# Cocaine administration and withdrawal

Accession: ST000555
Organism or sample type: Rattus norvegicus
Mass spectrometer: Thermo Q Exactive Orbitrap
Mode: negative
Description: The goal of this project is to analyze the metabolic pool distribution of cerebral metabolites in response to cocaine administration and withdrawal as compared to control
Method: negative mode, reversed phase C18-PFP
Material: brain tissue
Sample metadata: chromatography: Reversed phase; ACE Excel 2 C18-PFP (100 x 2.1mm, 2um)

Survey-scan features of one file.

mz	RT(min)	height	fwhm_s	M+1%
722.4	1.93	6.8e3	2	43
572.2	1.93	6.8e3	2	-
720.1	1.93	6.3e3	4	-
389.2	1.93	6.0e3	4	-
194.1	1.94	7.7e3	2	-
721.2	1.94	7.1e3	4	-
803.5	1.94	1.6e4	2	24
459.2	1.94	8.8e3	3	39
675.3	1.94	6.3e3	4	-
279.1	1.94	6.2e3	4	-
358.1	1.95	2.3e4	3	-
862.0	1.95	1.5e4	2	35
361.2	1.97	1.1e4	1	26
306.2	1.97	1.0e4	2	-
555.2	1.97	9.2e3	2	-
541.2	1.97	9.1e3	2	-
430.2	1.97	8.4e3	2	38
557.3	1.97	6.7e3	3	-
288.2	1.97	6.4e3	2	-
534.1	1.97	5.9e3	2	-
350.1	1.97	5.8e3	2	-
842.2	1.98	8.7e3	5	48
823.3	1.98	8.6e3	2	46
300.2	1.98	6.7e3	2	-
283.1	1.98	1.4e4	3	-
301.2	1.98	6.1e3	2	-
194.1	1.99	3.4e4	2	11
477.2	1.99	1.4e4	2	26
702.3	1.99	6.3e3	4	62
808.9	1.99	5.9e3	3	-
251.2	2.00	1.0e4	2	-
728.2	2.00	6.4e3	4	-
725.1	2.01	1.4e4	2	-
614.3	2.01	6.3e3	3	-
590.3	2.02	9.9e3	3	-
591.5	2.02	8.1e3	2	-
178.1	2.02	1.3e4	3	-
416.1	2.03	3.1e4	2	27
173.0	2.04	2.8e4	2	12
179.1	2.04	2.4e4	2	11
311.1	2.04	1.8e4	2	24
135.0	2.04	1.4e4	2	-
438.0	2.04	1.3e4	2	19
116.1	2.04	9.4e3	2	-
810.1	2.04	9.1e3	2	73
425.2	2.04	7.8e3	1	-
331.2	2.04	6.5e3	3	-
754.1	2.05	3.6e4	2	41
337.1	2.05	1.8e4	2	20
411.1	2.05	1.7e4	2	14
622.2	2.05	1.2e4	2	33
776.3	2.05	1.1e4	2	-
257.2	2.05	8.6e3	3	-
430.2	2.05	7.3e3	2	-
540.2	2.05	2.9e4	2	37
930.1	2.05	1.9e4	2	49
616.1	2.05	1.3e4	2	-
182.0	2.06	2.3e4	2	-
502.1	2.06	1.7e4	3	27
315.1	2.06	9.3e3	2	-
138.0	2.06	6.9e3	3	-
183.1	2.06	6.6e3	4	-
129.0	2.06	6.3e3	2	-
549.2	2.07	3.1e4	2	24
395.2	2.08	2.5e4	2	25
766.3	2.08	1.5e4	3	48
455.3	2.08	9.3e3	2	37
723.0	2.08	7.9e3	2	-
267.3	2.08	5.8e3	3	-
766.0	2.09	1.3e4	4	55
434.2	2.09	9.9e3	1	32
221.2	2.09	8.7e3	2	-
165.0	2.09	8.3e3	3	-
488.2	2.09	6.3e3	3	-
583.9	2.09	5.9e3	3	52
864.0	2.09	2.6e4	2	49
677.2	2.09	1.5e4	2	34
537.1	2.09	1.4e4	2	47
376.9	2.09	8.7e3	1	-
424.1	2.09	8.5e3	4	-
863.3	2.09	6.1e3	3	-
399.2	2.09	6.0e3	2	34
260.2	2.10	3.5e4	2	11
236.0	2.10	2.5e4	2	19
675.2	2.10	2.2e4	2	50
164.1	2.10	1.4e4	3	-
348.1	2.10	1.2e4	3	-
539.1	2.10	8.9e3	2	-
212.0	2.11	1.7e4	2	-
764.9	2.11	6.2e3	3	-
288.2	2.12	2.1e4	3	21
544.8	2.12	1.9e4	2	-
845.1	2.12	1.9e4	1	45
617.1	2.12	1.2e4	2	-
719.7	2.12	1.1e4	4	-
705.0	2.12	8.7e3	2	-
616.1	2.12	8.1e3	2	-
201.2	2.12	7.3e3	3	-
867.1	2.12	6.5e3	4	-
707.2	2.12	6.1e3	2	49
598.1	2.12	1.4e4	3	54
558.0	2.12	1.3e4	2	-
735.1	2.12	1.3e4	3	47
874.3	2.12	1.1e4	3	-
958.0	2.12	7.1e3	3	-
812.0	2.12	6.9e3	3	-
378.1	2.12	6.5e3	3	-
738.3	2.12	6.1e3	3	-
772.8	2.14	2.8e4	2	23
796.0	2.14	2.8e4	2	68
392.1	2.14	2.0e4	2	-
454.1	2.14	1.9e4	2	-
945.1	2.14	1.6e4	3	52
795.3	2.14	1.4e4	3	-
587.3	2.14	1.2e4	3	-
372.2	2.14	7.5e3	5	-
524.2	2.14	7.2e3	2	-
914.3	2.14	7.1e3	3	66
762.2	2.14	6.8e3	6	-
371.3	2.14	6.7e3	2	-
439.3	2.14	2.9e4	2	32
650.4	2.14	1.9e4	2	37
658.2	2.14	1.5e4	3	-
954.1	2.14	1.1e4	4	-
692.0	2.14	1.0e4	3	-
474.3	2.14	9.6e3	3	-
920.9	2.14	9.2e3	3	-
596.2	2.14	9.1e3	2	-
853.0	2.14	8.7e3	2	-
529.3	2.14	7.5e3	5	-
725.9	2.14	7.5e3	3	-
819.0	2.14	7.3e3	2	-
682.3	2.14	7.2e3	3	-
321.1	2.14	6.4e3	3	-
278.2	2.14	6.4e3	2	-
929.4	2.14	5.9e3	4	-
568.2	2.15	2.8e4	3	-
731.2	2.15	2.8e4	2	-
275.1	2.15	2.1e4	2	23
563.3	2.15	2.0e4	3	-
647.4	2.15	1.8e4	2	-
603.5	2.15	1.8e4	2	-
730.7	2.15	1.7e4	2	-
604.1	2.15	1.5e4	2	-
161.2	2.15	1.2e4	2	-
588.2	2.15	1.2e4	4	-
854.2	2.15	9.2e3	6	-
790.8	2.15	9.0e3	1	-
761.1	2.15	8.4e3	3	-
522.2	2.15	8.2e3	2	-
666.5	2.15	8.2e3	2	-
231.2	2.15	7.2e3	2	-
976.0	2.15	6.9e3	2	-
559.2	2.15	6.8e3	4	-
805.0	2.15	6.7e3	3	80
879.3	2.15	6.7e3	5	73
660.2	2.15	6.5e3	4	-
625.8	2.15	6.3e3	3	-
422.2	2.15	6.1e3	2	-
253.1	2.16	3.2e4	2	20
434.3	2.16	2.2e4	2	39
644.2	2.16	1.6e4	3	-
583.2	2.16	1.3e4	4	-
433.5	2.16	1.2e4	2	-
472.2	2.16	9.2e3	2	-
591.3	2.16	8.4e3	3	57
641.3	2.16	8.4e3	3	-
848.5	2.16	8.0e3	4	54
679.5	2.16	7.7e3	3	-
496.0	2.16	7.6e3	3	41
438.2	2.16	7.1e3	3	-
475.3	2.16	6.9e3	2	-
754.4	2.16	6.1e3	3	-
759.1	2.16	6.1e3	2	-
235.1	2.16	5.9e3	2	-
403.2	2.16	5.8e3	4	-
706.0	2.16	2.8e4	2	40
349.2	2.16	2.2e4	3	33
864.1	2.16	1.9e4	2	36
844.2	2.16	1.6e4	2	-
355.3	2.16	1.2e4	2	-
637.3	2.16	1.1e4	4	-
314.1	2.16	1.1e4	3	-
642.2	2.16	1.0e4	3	-
249.0	2.16	9.0e3	2	-
548.0	2.16	8.4e3	2	-
630.2	2.16	8.0e3	3	-
116.1	2.16	6.9e3	3	-
287.3	2.16	6.9e3	2	-
315.2	2.16	6.5e3	3	-
849.3	2.16	6.1e3	2	78
219.2	2.16	5.8e3	2	-
178.1	2.17	3.5e4	3	17
839.1	2.17	3.4e4	2	72
340.2	2.17	3.1e4	2	28
610.7	2.17	2.2e4	2	40
384.1	2.17	2.0e4	2	-
339.4	2.17	1.3e4	3	-
609.8	2.17	1.3e4	2	-
316.2	2.17	1.2e4	3	-
